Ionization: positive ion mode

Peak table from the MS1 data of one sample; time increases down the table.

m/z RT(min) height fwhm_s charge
318.799 18.12 3.5e1 6 -
169.979 18.12 2.0e1 3 -
109.021 18.12 9.1e0 4 -
244.872 18.13 2.8e1 7 -
144.983 18.13 2.0e1 7 -
414.745 18.13 1.7e1 7 -
338.840 18.13 1.4e1 9 -
165.448 18.13 1.3e1 4 -
187.962 18.13 6.1e0 3 -
288.899 18.14 1.8e1 4 -
127.975 18.15 6.1e0 4 -
112.964 18.16 2.3e1 7 -
140.962 18.16 2.1e1 5 -
153.009 18.16 8.1e0 4 -
145.938 18.16 2.5e1 7 -
244.877 18.17 2.4e1 5 -
151.947 18.17 6.1e0 4 -
303.881 18.18 2.7e1 3 -
176.976 18.18 6.1e0 4 -
184.984 18.19 2.2e1 3 -
435.721 18.19 9.1e0 5 -
263.868 18.20 4.1e1 8 -
299.887 18.20 1.2e1 5 -
454.759 18.20 5.1e0 6 -
303.889 18.21 2.8e1 8 -
124.960 18.21 8.1e0 4 -
107.075 18.21 5.1e0 12 -
117.940 18.21 1.7e1 6 -
125.970 18.21 1.2e1 5 -
156.972 18.23 1.5e1 4 -
480.713 18.24 2.3e1 5 -
100.512 18.24 1.8e1 16 -
169.974 18.25 1.0e1 4 -
193.927 18.26 2.5e1 9 -
149.955 18.26 2.3e1 6 -
126.975 18.26 1.0e1 6 -
165.453 18.26 8.1e0 5 -
185.987 18.27 3.5e1 6 -
234.953 18.27 1.4e1 9 -
295.889 18.27 4.8e0 4 -
